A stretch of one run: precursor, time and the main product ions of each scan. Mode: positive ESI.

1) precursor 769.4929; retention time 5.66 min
133.1004 ... 3
145.1028 ... 3
159.1181 ... 3
161.1335 ... 4
173.1330 ... 3
213.1632 ... 4
227.1810 ... 3
254.2030 ... 3
279.2305 ... 29
280.2350 ... 6
319.2383 ... 3
337.2502 ... 5
355.2626 ... 100
356.2668 ... 24
357.2677 ... 3
373.2733 ... 80
374.2735 ... 21
375.2773 ... 4
391.2829 ... 9
392.2890 ... 3
687.5217 ... 2
751.4786 ... 3

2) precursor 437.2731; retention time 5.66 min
161.1313 ... 30
169.1018 ... 14
189.1628 ... 12
335.1529 ... 14
335.1850 ... 26
351.0611 ... 16
351.1414 ... 14
353.1879 ... 43
354.2081 ... 13
355.2612 ... 100
356.1441 ... 14
356.2608 ... 43
357.2873 ... 12
373.2674 ... 13
381.3285 ... 16
382.1779 ... 12
409.1771 ... 24
410.1865 ... 15
429.2233 ... 15
435.2422 ... 22
435.2797 ... 26
437.2693 ... 29

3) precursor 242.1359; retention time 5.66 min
107.0840 ... 7
139.1141 ... 9
144.0956 ... 6
157.0173 ... 7
169.1061 ... 7
170.0776 ... 8
171.0364 ... 7
175.0703 ... 8
177.1569 ... 6
183.1157 ... 8
184.0942 ... 6
187.1473 ... 8
195.0556 ... 7
196.0967 ... 16
197.1059 ... 9
201.0460 ... 9
213.1315 ... 6
215.0806 ... 7
215.1183 ... 21
224.1246 ... 100
233.1315 ... 79
242.1371 ... 17

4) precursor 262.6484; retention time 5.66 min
95.0883 ... 3
115.0530 ... 4
131.0855 ... 5
169.0191 ... 4
169.0714 ... 9
170.0760 ... 7
177.0605 ... 3
192.0875 ... 4
197.1119 ... 6
215.1173 ... 6
224.1249 ... 38
224.2762 ... 3
231.0533 ... 6
233.1303 ... 40
235.0634 ... 3
242.1351 ... 100
249.1782 ... 3
254.1397 ... 6
255.1443 ... 4
255.2021 ... 5
259.0661 ... 4
260.1449 ... 8

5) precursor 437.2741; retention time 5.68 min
114.0628 ... 16
137.1298 ... 14
184.1225 ... 15
211.1213 ... 14
335.1924 ... 66
353.1660 ... 16
353.2001 ... 100
355.1980 ... 20
355.2604 ... 66
356.2704 ... 31
388.6910 ... 15
400.2316 ... 32
407.1711 ... 15
409.2417 ... 19
427.1973 ... 23
428.2502 ... 16
428.7736 ... 17
434.2771 ... 19
434.7772 ... 23
435.1656 ... 22
435.2284 ... 28
435.3144 ... 17

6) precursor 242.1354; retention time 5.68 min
155.1061 ... 9
159.0755 ... 13
167.0684 ... 10
168.0801 ... 11
171.0774 ... 12
174.1347 ... 11
176.0795 ... 11
177.0465 ... 10
184.0928 ... 10
199.0409 ... 11
203.1055 ... 11
212.1137 ... 12
215.1159 ... 44
223.1662 ... 11
224.1001 ... 9
224.1276 ... 62
233.1043 ... 11
233.1296 ... 73
235.1417 ... 14
235.9222 ... 10
239.1724 ... 9
242.1340 ... 100

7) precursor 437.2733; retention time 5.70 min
123.1159 ... 23
147.1186 ... 26
161.1362 ... 18
199.1479 ... 28
215.1813 ... 19
221.1885 ... 18
281.0550 ... 19
317.1731 ... 29
317.1940 ... 30
335.1871 ... 73
336.1982 ... 23
353.2036 ... 54
354.2050 ... 28
355.2617 ... 100
356.2846 ... 41
357.2659 ... 19
400.7462 ... 23
409.1758 ... 24
428.1916 ... 21
428.3052 ... 18
429.7818 ... 17
435.2785 ... 54

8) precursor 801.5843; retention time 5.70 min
120.0832 ... 6
133.0965 ... 5
193.1258 ... 7
211.1475 ... 4
279.2297 ... 4
299.1419 ... 4
301.2151 ... 4
311.2135 ... 6
355.2638 ... 100
356.2653 ... 25
371.2533 ... 4
373.2738 ... 86
374.2770 ... 19
375.2818 ... 8
389.2672 ... 4
390.1849 ... 4
391.2111 ... 4
391.2854 ... 17
395.1906 ... 4
447.2402 ... 8
465.2562 ... 12
603.2997 ... 4

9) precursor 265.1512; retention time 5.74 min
107.0900 ... 7
139.1539 ... 7
169.0737 ... 6
178.0514 ... 5
180.0892 ... 5
184.0894 ... 5
191.1048 ... 7
201.0364 ... 5
203.0979 ... 6
204.1055 ... 5
206.1176 ... 5
215.1213 ... 17
224.0785 ... 6
224.1239 ... 48
224.1734 ... 7
233.1301 ... 45
242.1341 ... 100
245.0977 ... 5
245.1519 ... 6
250.9027 ... 5
251.1432 ... 13
259.0175 ... 6

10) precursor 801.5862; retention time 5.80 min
147.1157 ... 5
183.1173 ... 3
185.1342 ... 3
213.1629 ... 5
245.1544 ... 3
247.1758 ... 4
255.2078 ... 3
275.1989 ... 3
337.2503 ... 4
355.2622 ... 100
356.2642 ... 33
357.2751 ... 18
358.2825 ... 5
373.2739 ... 74
374.2748 ... 17
375.2893 ... 3
387.2558 ... 3
391.2233 ... 3
391.2805 ... 18
392.2904 ... 6
409.2324 ... 7
801.5848 ... 11

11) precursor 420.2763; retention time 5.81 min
121.0994 ... 34
123.0299 ... 44
161.1405 ... 34
171.1390 ... 36
175.1448 ... 48
196.1218 ... 35
241.1935 ... 72
270.2311 ... 35
311.1965 ... 37
321.2533 ... 42
357.2757 ... 100
358.2777 ... 73
367.2668 ... 35
382.2121 ... 41
397.2302 ... 40
397.2671 ... 35
400.3273 ... 34
401.3081 ... 51
402.2642 ... 97
403.2688 ... 62
411.2548 ... 49
418.2269 ... 55

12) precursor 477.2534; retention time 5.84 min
109.1042 ... 8
118.0802 ... 8
136.9290 ... 7
335.1870 ... 16
353.1996 ... 12
357.2074 ... 7
392.1053 ... 7
395.2167 ... 8
411.2410 ... 11
413.2327 ... 12
414.2437 ... 12
415.2298 ... 8
431.2422 ... 38
432.2455 ... 9
435.2350 ... 9
445.7221 ... 8
449.2561 ... 100
450.2546 ... 13
453.2371 ... 8
467.2663 ... 11
475.3016 ... 20
475.3450 ... 14

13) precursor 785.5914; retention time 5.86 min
84.0808 ... 7
99.9195 ... 5
129.0988 ... 5
184.0716 ... 36
195.1532 ... 5
201.9641 ... 5
247.1776 ... 5
275.2007 ... 10
355.2646 ... 8
357.2790 ... 100
358.2850 ... 17
371.2555 ... 7
373.2745 ... 14
374.2802 ... 9
375.2870 ... 18
389.2723 ... 5
391.3024 ... 4
647.2974 ... 6
748.1958 ... 4
751.6414 ... 4
782.5655 ... 12
783.5578 ... 6

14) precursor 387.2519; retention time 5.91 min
119.0832 ... 32
146.0667 ... 21
148.1128 ... 17
149.0967 ... 19
155.0817 ... 22
173.0972 ... 21
183.1188 ... 20
185.1380 ... 18
187.1494 ... 16
195.1321 ... 19
211.1468 ... 17
239.1418 ... 21
241.1587 ... 19
311.2041 ... 37
353.2494 ... 21
355.2570 ... 17
369.2444 ... 100
370.2455 ... 18
371.2239 ... 18
373.2759 ... 19
385.2165 ... 17
387.2560 ... 87

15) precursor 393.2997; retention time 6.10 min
86.0977 ... 9
105.0728 ... 9
113.1349 ... 9
120.0800 ... 12
147.1184 ... 18
149.0226 ... 14
199.1498 ... 10
211.1453 ... 9
215.1434 ... 10
217.1632 ... 17
255.1841 ... 11
319.2384 ... 13
327.2649 ... 9
337.2558 ... 14
353.2021 ... 11
355.2620 ... 100
356.2630 ... 20
357.2767 ... 20
358.2769 ... 22
373.2707 ... 61
374.2810 ... 31
391.2809 ... 14

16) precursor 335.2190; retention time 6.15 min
79.0551 ... 14
125.1118 ... 10
148.1202 ... 8
165.0758 ... 11
175.1171 ... 10
177.1277 ... 9
195.0068 ... 10
205.0166 ... 9
245.1979 ... 10
247.0817 ... 11
263.1741 ... 13
269.1861 ... 10
274.0643 ... 14
289.2191 ... 13
300.1983 ... 10
313.1438 ... 10
320.1920 ... 10
320.2482 ... 12
329.6929 ... 9
333.1413 ... 10
333.2104 ... 53
335.2214 ... 100

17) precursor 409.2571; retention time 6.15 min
109.1000 ... 11
125.1005 ... 9
133.1028 ... 9
145.0987 ... 15
155.0062 ... 9
156.1085 ... 11
186.0564 ... 10
224.1172 ... 13
247.0857 ... 9
258.1511 ... 9
272.2235 ... 9
285.1424 ... 16
326.1647 ... 12
343.1910 ... 13
353.2487 ... 13
357.2753 ... 15
389.2956 ... 10
394.2483 ... 22
400.7101 ... 10
407.2073 ... 20
407.2900 ... 9
409.2552 ... 100

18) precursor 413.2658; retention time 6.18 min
81.0718 ... 5
95.0502 ... 5
119.0867 ... 12
126.1382 ... 5
131.0879 ... 7
145.0998 ... 6
151.1101 ... 5
157.1055 ... 6
159.1090 ... 5
175.1484 ... 12
240.2292 ... 8
305.2113 ... 5
333.2728 ... 6
348.1154 ... 5
357.2820 ... 15
358.2618 ... 6
375.2758 ... 7
377.2835 ... 6
395.2956 ... 30
411.2550 ... 11
411.3376 ... 6
413.2628 ... 100

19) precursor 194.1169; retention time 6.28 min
135.0456 ... 18
149.0583 ... 10
153.0535 ... 7
170.1744 ... 7
187.0108 ... 5
194.1205 ... 100

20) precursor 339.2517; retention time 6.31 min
121.0690 ... 14
121.0987 ... 32
152.0700 ... 12
157.0973 ... 11
161.1262 ... 11
186.1448 ... 14
189.0869 ... 11
191.1848 ... 15
201.1557 ... 15
229.0742 ... 30
247.0990 ... 12
247.1329 ... 11
275.1734 ... 13
289.1973 ... 12
299.1665 ... 12
301.2102 ... 17
305.2406 ... 12
322.2339 ... 12
326.1257 ... 14
336.2651 ... 17
337.2322 ... 92
339.2497 ... 100

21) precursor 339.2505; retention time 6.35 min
81.0709 ... 9
93.0674 ... 7
119.0856 ... 12
123.1183 ... 8
128.0666 ... 9
143.0864 ... 10
153.0750 ... 14
156.1032 ... 8
159.1174 ... 11
165.0705 ... 11
219.1739 ... 12
221.0425 ... 15
224.2133 ... 7
231.1067 ... 10
257.1833 ... 9
304.1475 ... 10
317.1470 ... 8
320.2202 ... 13
323.6688 ... 12
337.2346 ... 35
337.2751 ... 10
339.2483 ... 100

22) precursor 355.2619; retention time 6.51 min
84.0807 ... 9
122.0738 ... 10
129.0716 ... 13
133.1009 ... 13
135.1171 ... 11
161.1343 ... 12
167.1038 ... 15
171.1149 ... 13
185.1364 ... 12
189.0373 ... 10
211.0312 ... 10
211.1284 ... 12
227.1814 ... 10
249.0401 ... 11
261.1865 ... 16
265.2483 ... 14
267.1995 ... 10
307.2208 ... 12
310.1796 ... 9
312.7240 ... 13
353.2110 ... 14
355.2592 ... 100

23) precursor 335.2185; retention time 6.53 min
81.0679 ... 9
103.0419 ... 8
114.0934 ... 8
143.1138 ... 12
163.0856 ... 8
195.0738 ... 9
196.9174 ... 10
211.0971 ... 8
227.0986 ... 9
255.1300 ... 8
257.0638 ... 8
287.1839 ... 9
302.1533 ... 8
304.1501 ... 10
313.2056 ... 9
315.2343 ... 9
316.0157 ... 11
316.1664 ... 10
316.6862 ... 10
333.2037 ... 23
333.2784 ... 23
335.2178 ... 100

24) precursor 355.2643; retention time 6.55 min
83.0896 ... 40
109.1022 ... 49
119.0916 ... 39
127.0816 ... 40
130.0923 ... 39
133.1000 ... 100
147.1163 ... 99
159.1171 ... 58
161.1309 ... 51
171.1194 ... 42
215.1778 ... 49
229.1978 ... 70
233.1500 ... 51
245.2292 ... 76
247.1717 ... 54
255.2178 ... 39
256.2169 ... 49
257.2249 ... 60
265.2544 ... 42
275.1973 ... 44
313.2126 ... 40
317.2104 ... 74

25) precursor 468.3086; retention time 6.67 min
79.0187 ... 6
104.1077 ... 38
110.1038 ... 5
123.0554 ... 5
124.9996 ... 6
129.0720 ... 5
167.1129 ... 6
184.0751 ... 100
199.0383 ... 5
237.1679 ... 5
279.2451 ... 7
286.2358 ... 6
295.2789 ... 5
299.2003 ... 6
315.1684 ... 5
412.1666 ... 7
429.2912 ... 7
446.2562 ... 6
450.2523 ... 10
465.3460 ... 5
466.3184 ... 5
468.3046 ... 95

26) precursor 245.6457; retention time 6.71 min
107.0817 ... 15
123.1151 ... 9
137.1266 ... 16
170.0796 ... 26
173.1300 ... 10
177.0878 ... 22
181.1261 ... 12
187.1026 ... 12
187.1503 ... 24
201.1540 ... 9
203.0665 ... 11
212.1258 ... 11
215.0647 ... 14
216.1282 ... 33
218.1941 ... 10
224.0378 ... 15
225.1328 ... 100
233.0901 ... 12
233.1348 ... 11
234.1400 ... 37
235.1385 ... 10
237.1454 ... 10

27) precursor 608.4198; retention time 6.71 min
135.1175 ... 5
163.1497 ... 5
175.1477 ... 5
195.1363 ... 4
357.2776 ... 97
358.2818 ... 27
395.2255 ... 14
412.2668 ... 5
413.2350 ... 27
414.2376 ... 8
421.2776 ... 7
421.7821 ... 4
431.2462 ... 43
432.2506 ... 13
447.2382 ... 5
449.2560 ... 51
450.2592 ... 9
451.2609 ... 6
467.2668 ... 18
599.4142 ... 9
599.9196 ... 5
608.4216 ... 100

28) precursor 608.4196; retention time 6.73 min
149.1294 ... 8
207.1355 ... 5
215.1766 ... 4
247.1696 ... 6
261.1864 ... 4
279.2362 ... 4
357.2794 ... 72
358.2810 ... 18
395.2285 ... 7
413.2350 ... 24
414.2399 ... 4
431.2467 ... 29
432.2489 ... 7
433.2611 ... 4
447.2445 ... 5
449.2558 ... 32
450.2587 ... 12
467.2647 ... 15
599.4100 ... 12
599.9175 ... 7
605.3644 ... 4
608.4190 ... 100

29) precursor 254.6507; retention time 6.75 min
93.0791 ... 8
130.0459 ... 7
133.0981 ... 8
143.0529 ... 9
149.1364 ... 13
157.0688 ... 14
170.0743 ... 14
171.0845 ... 11
177.0830 ... 8
177.2244 ... 7
184.0979 ... 21
198.1077 ... 11
199.0582 ... 17
204.1077 ... 11
216.1146 ... 8
225.1327 ... 89
232.1858 ... 9
234.1388 ... 100
240.0883 ... 8
243.1400 ... 11
245.8928 ... 8
246.1471 ... 39

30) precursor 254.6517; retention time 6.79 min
79.0512 ... 18
107.0855 ... 35
142.0529 ... 23
143.0500 ... 24
162.0766 ... 21
164.1610 ... 19
166.0782 ... 18
177.0879 ... 20
198.1154 ... 30
199.0654 ... 19
203.0562 ... 23
204.1081 ... 43
216.0662 ... 18
216.1281 ... 18
225.1330 ... 100
233.1214 ... 18
234.1393 ... 77
235.1798 ... 25
237.1385 ... 29
237.2219 ... 23
243.1404 ... 57
246.0474 ... 26

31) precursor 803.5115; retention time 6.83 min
184.0742 ... 11
238.2557 ... 3
307.2601 ... 3
329.2447 ... 48
330.2469 ... 9
347.2559 ... 22
348.2548 ... 8
357.2805 ... 16
358.2808 ... 3
410.2635 ... 9
411.2152 ... 18
411.2733 ... 6
413.2673 ... 19
415.2802 ... 100
416.2842 ... 17
433.2932 ... 15
434.2934 ... 5
449.2534 ... 6
608.4177 ... 15
608.9219 ... 7
609.4282 ... 5
609.9201 ... 3

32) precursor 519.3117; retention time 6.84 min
125.0937 ... 17
133.0841 ... 17
184.0749 ... 31
185.0778 ... 14
252.2667 ... 33
264.2677 ... 100
265.2700 ... 20
282.2896 ... 16
320.2270 ... 14
329.2069 ... 14
339.2693 ... 14
431.2462 ... 40
448.8261 ... 15
449.2583 ... 30
450.2588 ... 26
467.2534 ... 27
468.2897 ... 15
501.2956 ... 55
502.3272 ... 18
516.3566 ... 18
517.3039 ... 55
517.3461 ... 46

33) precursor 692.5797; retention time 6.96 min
86.0936 ... 4
143.0618 ... 3
173.1297 ... 4
188.1523 ... 3
252.1972 ... 3
252.2864 ... 3
264.2598 ... 5
279.2369 ... 3
282.2794 ... 82
283.2823 ... 23
284.2878 ... 4
300.2901 ... 100
301.2949 ... 11
302.2986 ... 3
338.3052 ... 3
359.2293 ... 3
449.2684 ... 3
517.2740 ... 3
541.5789 ... 4
558.2642 ... 3
689.3892 ... 3
689.4459 ... 3

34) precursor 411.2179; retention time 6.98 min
119.0838 ... 12
129.1030 ... 10
134.1028 ... 9
140.0699 ... 8
179.1880 ... 8
290.2195 ... 8
329.2434 ... 100
330.2398 ... 9
335.2308 ... 12
339.1793 ... 9
343.1944 ... 16
347.2476 ... 23
350.2725 ... 7
357.2821 ... 28
360.2426 ... 9
361.2011 ... 17
370.3474 ... 8
373.2702 ... 12
392.2504 ... 9
397.3103 ... 11
409.3126 ... 20
409.3516 ... 10

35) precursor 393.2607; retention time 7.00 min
107.0843 ... 5
111.0807 ... 6
113.1344 ... 5
133.0987 ... 7
137.1413 ... 9
149.0233 ... 6
153.1226 ... 6
187.1075 ... 6
191.1838 ... 7
223.2090 ... 7
251.2095 ... 6
259.1702 ... 5
304.6679 ... 6
317.1577 ... 6
323.1379 ... 10
348.1818 ... 6
354.7719 ... 7
371.7558 ... 10
372.7722 ... 5
380.2682 ... 6
391.2639 ... 10
393.2580 ... 100

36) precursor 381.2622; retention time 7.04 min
95.0900 ... 9
119.0822 ... 6
141.0717 ... 6
145.1019 ... 6
150.1285 ... 7
161.1311 ... 8
163.1510 ... 9
172.9449 ... 5
263.1400 ... 5
287.1454 ... 5
293.1392 ... 6
309.1676 ... 7
315.2091 ... 10
343.1739 ... 6
344.7231 ... 8
363.2365 ... 15
364.2401 ... 7
365.3202 ... 8
379.2420 ... 17
379.3011 ... 7
379.7206 ... 8
381.2584 ... 100

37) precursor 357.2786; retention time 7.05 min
86.0980 ... 9
95.0858 ... 16
109.0983 ... 9
123.1118 ... 11
175.0456 ... 8
206.1274 ... 10
211.1273 ... 10
215.1787 ... 18
216.1827 ... 8
233.2252 ... 8
247.1674 ... 11
263.2379 ... 17
264.2373 ... 9
273.1930 ... 10
277.9288 ... 9
297.2561 ... 9
337.2805 ... 15
339.2675 ... 8
339.2908 ... 9
353.1332 ... 9
355.2945 ... 18
357.2782 ... 100

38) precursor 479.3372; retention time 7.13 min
86.0998 ... 12
104.1066 ... 38
123.1183 ... 6
124.9999 ... 10
163.1525 ... 7
184.0732 ... 100
185.1326 ... 8
205.1548 ... 6
217.1926 ... 6
337.2775 ... 34
338.2494 ... 8
338.2775 ... 14
339.2894 ... 11
396.3049 ... 6
419.1740 ... 10
444.3156 ... 13
449.7693 ... 9
460.2785 ... 7
461.3153 ... 6
476.2718 ... 6
477.2773 ... 14
477.3197 ... 14

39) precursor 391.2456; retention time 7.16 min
86.0953 ... 6
95.0876 ... 16
109.1003 ... 6
136.9397 ... 6
188.0365 ... 8
191.1828 ... 7
192.0987 ... 5
209.0577 ... 5
249.2224 ... 6
261.1265 ... 6
261.2153 ... 5
279.1612 ... 9
294.1407 ... 5
329.2325 ... 6
344.3083 ... 5
345.2749 ... 6
353.2458 ... 6
373.2755 ... 5
380.7613 ... 8
389.1971 ... 7
389.2703 ... 11
391.2462 ... 100

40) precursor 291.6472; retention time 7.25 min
97.0665 ... 26
109.1003 ... 29
110.1088 ... 42
112.9909 ... 28
118.9180 ... 28
119.0835 ... 39
131.0034 ... 100
136.9303 ... 39
147.0486 ... 29
156.0275 ... 27
158.0388 ... 27
163.0159 ... 38
184.0720 ... 95
185.0770 ... 24
216.0625 ... 26
240.0999 ... 40
244.0007 ... 28
245.0265 ... 23
254.9974 ... 38
256.0960 ... 29
270.0261 ... 24
273.1333 ... 37

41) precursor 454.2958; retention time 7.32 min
81.0685 ... 4
83.0858 ... 3
95.0849 ... 12
96.0198 ... 3
97.0995 ... 4
148.0577 ... 14
175.1476 ... 4
177.1503 ... 4
215.1283 ... 4
237.1458 ... 4
261.2186 ... 5
263.1121 ... 3
307.2636 ... 46
308.2687 ... 6
313.2731 ... 100
314.2789 ... 19
344.2206 ... 3
372.2521 ... 4
399.2974 ... 4
401.2966 ... 3
434.2567 ... 3
454.2920 ... 6

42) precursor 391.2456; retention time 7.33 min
82.0718 ... 8
125.1301 ... 8
133.1009 ... 8
151.0241 ... 7
151.1481 ... 9
168.0350 ... 9
207.1105 ... 10
215.1822 ... 8
225.0807 ... 9
229.1558 ... 7
239.1380 ... 8
256.1048 ... 7
263.2254 ... 9
292.1428 ... 8
309.1826 ... 9
331.2018 ... 8
367.1686 ... 9
369.1956 ... 8
371.3792 ... 10
383.1523 ... 11
389.2685 ... 18
391.2479 ... 100

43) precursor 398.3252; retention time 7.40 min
96.0932 ... 10
139.0435 ... 5
144.1054 ... 11
161.1334 ... 7
163.1137 ... 6
201.1333 ... 5
209.0983 ... 5
211.1538 ... 7
223.1288 ... 5
224.0868 ... 5
253.1161 ... 5
277.0042 ... 5
296.2985 ... 18
297.2921 ... 5
303.9877 ... 6
339.2505 ... 6
344.0514 ... 5
396.2204 ... 10
396.2777 ... 30
396.3490 ... 7
396.6699 ... 5
398.3237 ... 100

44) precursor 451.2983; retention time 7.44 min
121.1014 ... 2
155.0087 ... 4
162.0220 ... 2
179.0489 ... 12
216.0632 ... 4
282.2761 ... 10
313.2733 ... 100
314.2780 ... 8
393.2391 ... 5
436.2793 ... 19
437.2761 ... 2
451.2979 ... 4

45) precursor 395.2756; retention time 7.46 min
85.0281 ... 5
86.0980 ... 9
93.0713 ... 5
123.0806 ... 7
185.0139 ... 5
241.1440 ... 5
256.1309 ... 6
259.1584 ... 5
265.0927 ... 6
273.1581 ... 8
280.2703 ... 5
335.1204 ... 6
351.3027 ... 6
360.1852 ... 5
364.7153 ... 5
379.2086 ... 7
389.1833 ... 7
391.1437 ... 5
393.0256 ... 9
393.2072 ... 11
393.2632 ... 100
395.2780 ... 97

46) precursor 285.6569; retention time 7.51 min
81.0738 ... 63
86.0969 ... 53
104.1066 ... 80
112.9915 ... 35
136.9347 ... 61
154.9435 ... 65
163.8519 ... 42
173.0093 ... 34
173.0396 ... 32
180.9531 ... 52
184.0723 ... 65
192.9582 ... 42
198.9641 ... 49
210.9686 ... 54
218.1132 ... 44
241.0120 ... 41
244.9459 ... 37
247.0486 ... 41
257.2364 ... 54
268.1510 ... 61
277.1491 ... 100
282.1973 ... 35

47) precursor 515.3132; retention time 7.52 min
86.0966 ... 9
104.1062 ... 50
146.9817 ... 15
162.9460 ... 2
164.9929 ... 2
184.0754 ... 4
198.9683 ... 3
240.0977 ... 2
254.9934 ... 2
313.2748 ... 17
314.2790 ... 3
449.1920 ... 2
459.2477 ... 100
460.2545 ... 16
478.3255 ... 4
486.2803 ... 3
497.3531 ... 2
513.3364 ... 2
515.3140 ... 50

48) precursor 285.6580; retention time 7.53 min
85.1023 ... 31
95.0882 ... 30
104.1044 ... 59
112.9883 ... 51
125.0043 ... 61
131.0117 ... 44
136.9323 ... 28
172.9495 ... 30
184.0723 ... 100
197.9821 ... 39
198.9678 ... 38
206.0721 ... 27
210.9684 ... 66
216.9817 ... 32
222.9924 ... 48
228.9896 ... 61
251.1785 ... 48
264.7282 ... 35
268.3015 ... 34
272.9573 ... 42
276.8322 ... 69
277.1508 ... 89

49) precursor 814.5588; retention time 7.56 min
104.1059 ... 7
313.2743 ... 3
459.2493 ... 24
460.2530 ... 5
496.3325 ... 3
518.3210 ... 100
519.3228 ... 28
520.3281 ... 5

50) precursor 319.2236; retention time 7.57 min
75.0422 ... 6
85.1003 ... 6
93.0688 ... 6
109.0979 ... 7
110.0955 ... 6
125.1265 ... 6
167.0495 ... 7
181.0254 ... 6
184.0711 ... 8
213.9776 ... 8
221.0901 ... 9
225.2265 ... 6
231.1429 ... 8
249.1726 ... 8
255.2892 ... 7
286.1630 ... 8
296.9895 ... 7
301.2159 ... 8
308.2076 ... 8
309.1758 ... 6
317.3182 ... 6
319.2239 ... 100

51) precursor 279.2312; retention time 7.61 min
79.0547 ... 8
81.0686 ... 11
95.0847 ... 20
109.1030 ... 12
123.1103 ... 9
136.9295 ... 12
154.1114 ... 11
161.1279 ... 11
163.1495 ... 10
164.1545 ... 9
181.1196 ... 8
184.0458 ... 8
192.9558 ... 20
195.1414 ... 8
209.1554 ... 10
210.9682 ... 11
219.2181 ... 8
224.1079 ... 12
257.0784 ... 12
259.1019 ... 12
277.1450 ... 8
279.2300 ... 100

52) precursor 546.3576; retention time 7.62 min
104.1060 ... 12
133.9782 ... 4
146.9800 ... 9
184.0724 ... 79
204.1495 ... 4
271.1437 ... 4
277.2223 ... 6
279.1471 ... 4
339.2866 ... 7
340.2864 ... 5
343.1690 ... 4
363.2831 ... 8
371.2511 ... 5
403.7660 ... 5
476.1685 ... 4
485.2635 ... 8
525.3655 ... 5
543.2719 ... 4
543.3333 ... 4
543.3790 ... 5
544.3369 ... 51
546.3574 ... 100

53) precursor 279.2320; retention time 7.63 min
81.0676 ... 29
95.0905 ... 29
107.0863 ... 21
109.1019 ... 13
133.1007 ... 11
139.0889 ... 11
163.1067 ... 11
165.1315 ... 16
172.9498 ... 11
175.0849 ... 16
181.0279 ... 12
181.1208 ... 14
197.9832 ... 14
209.1531 ... 12
210.9675 ... 12
217.9883 ... 12
233.0709 ... 15
254.9499 ... 12
259.2141 ... 17
261.1649 ... 12
269.1397 ... 13
279.2335 ... 100

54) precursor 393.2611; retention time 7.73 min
104.1041 ... 4
109.1003 ... 6
121.1019 ... 5
122.0243 ... 10
149.1359 ... 9
154.9425 ... 4
157.0986 ... 4
167.0332 ... 8
191.1809 ... 5
203.1778 ... 4
205.1855 ... 5
235.1422 ... 7
239.1402 ... 4
267.1172 ... 4
312.2073 ... 5
337.2487 ... 4
354.2037 ... 4
358.2705 ... 6
371.2626 ... 8
380.2726 ... 5
391.2398 ... 7
393.2610 ... 100

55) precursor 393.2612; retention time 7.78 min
99.0768 ... 13
107.0821 ... 14
122.0277 ... 23
123.1184 ... 9
161.1011 ... 18
174.9920 ... 9
203.1815 ... 10
211.0604 ... 9
264.2712 ... 9
273.2160 ... 9
294.1804 ... 9
321.3134 ... 11
338.2060 ... 9
351.1649 ... 10
355.2692 ... 9
367.7963 ... 9
371.2724 ... 16
372.2635 ... 17
373.2422 ... 10
380.2546 ... 9
391.2450 ... 13
393.2569 ... 100

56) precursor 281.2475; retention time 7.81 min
83.0839 ... 33
96.0852 ... 35
97.0640 ... 43
97.1007 ... 54
104.1078 ... 33
109.0990 ... 48
125.1019 ... 42
136.9318 ... 35
150.0300 ... 35
169.0156 ... 39
184.0721 ... 39
185.1590 ... 38
210.9696 ... 71
226.1030 ... 35
238.1300 ... 37
240.1746 ... 39
245.2294 ... 45
262.1252 ... 38
263.2360 ... 100
271.0998 ... 57
271.1267 ... 74
281.2446 ... 67

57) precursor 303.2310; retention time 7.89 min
81.0706 ... 24
105.0697 ... 12
109.0971 ... 15
111.0825 ... 17
129.0517 ... 12
129.0744 ... 11
131.0863 ... 15
136.9244 ... 14
145.0963 ... 12
159.1197 ... 22
171.1174 ... 21
175.1166 ... 17
175.1471 ... 20
188.1214 ... 24
234.1653 ... 15
243.2041 ... 12
257.1883 ... 19
280.1292 ... 13
283.2264 ... 12
285.2138 ... 21
289.1496 ... 15
303.2323 ... 100

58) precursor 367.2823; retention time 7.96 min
106.0506 ... 3
118.9188 ... 3
120.0801 ... 4
126.0228 ... 4
133.1055 ... 6
213.1127 ... 3
223.1651 ... 4
226.1377 ... 5
251.1535 ... 6
263.1294 ... 3
267.1913 ... 3
299.1705 ... 4
325.3262 ... 4
325.6753 ... 4
337.2021 ... 4
338.1839 ... 3
349.2319 ... 5
357.2285 ... 4
365.1354 ... 12
365.2071 ... 4
365.2644 ... 16
367.2815 ... 100

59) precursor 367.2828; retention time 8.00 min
86.0959 ... 5
146.0609 ... 6
162.9536 ... 7
238.1098 ... 5
256.2633 ... 5
271.2366 ... 5
273.1874 ... 5
273.2273 ... 7
319.6673 ... 8
324.3266 ... 10
336.1992 ... 5
339.7143 ... 6
345.2372 ... 5
347.2549 ... 5
349.1650 ... 9
349.2940 ... 7
351.2584 ... 7
351.3597 ... 6
355.2119 ... 5
365.1420 ... 11
365.2658 ... 23
367.2812 ... 100

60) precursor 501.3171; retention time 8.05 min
85.0652 ... 7
121.0435 ... 8
140.0688 ... 7
184.0789 ... 8
195.1201 ... 7
327.2948 ... 8
397.2490 ... 7
415.2485 ... 28
433.2096 ... 17
433.2529 ... 24
434.2730 ... 15
451.2719 ... 38
452.2736 ... 34
460.2506 ... 7
478.3361 ... 9
479.2655 ... 34
480.2717 ... 7
481.2738 ... 9
498.3214 ... 7
499.3016 ... 22
499.3709 ... 13
501.3241 ... 100

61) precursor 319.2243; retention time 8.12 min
110.0933 ... 1
111.1143 ... 1
116.9418 ... 1
131.0831 ... 1
188.0779 ... 2
198.9781 ... 1
213.1096 ... 1
226.0974 ... 2
238.9924 ... 1
247.2028 ... 1
257.2378 ... 2
282.2788 ... 1
292.1925 ... 1
295.1840 ... 1
313.0766 ... 1
313.2084 ... 1
317.1414 ... 1
317.2092 ... 47
317.3234 ... 2
319.2239 ... 100

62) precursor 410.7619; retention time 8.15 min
81.0685 ... 42
95.0847 ... 18
107.0838 ... 24
109.0990 ... 17
121.1033 ... 41
135.1149 ... 30
136.0423 ... 100
137.0560 ... 19
148.0065 ... 34
150.0396 ... 20
181.0256 ... 21
189.0640 ... 19
309.1694 ... 29
343.1933 ... 82
344.2092 ... 20
345.1978 ... 17
361.1784 ... 21
361.2082 ... 36
362.2734 ... 18
408.2855 ... 28
409.2456 ... 31
410.7600 ... 76

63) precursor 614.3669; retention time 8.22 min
140.0725 ... 16
141.1045 ... 5
158.0821 ... 39
176.0919 ... 12
184.0683 ... 6
220.0339 ... 11
285.2752 ... 7
294.0731 ... 6
317.2117 ... 6
341.1966 ... 6
341.3040 ... 88
342.3087 ... 30
410.6824 ... 6
542.3307 ... 15
560.3335 ... 28
561.3430 ... 17
578.3427 ... 10
595.4220 ... 6
596.3539 ... 9
611.8286 ... 7
612.4050 ... 7
614.3677 ... 100

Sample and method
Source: Mus musculus
Acquired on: maXis
Strain: C57Bl/6
Time: 11 months
Antibiotics: none
Method: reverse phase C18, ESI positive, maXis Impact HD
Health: HCC
Material: feces
Extract: ethanol-water (9:1)
Treatment: high-fat diet
Dataset: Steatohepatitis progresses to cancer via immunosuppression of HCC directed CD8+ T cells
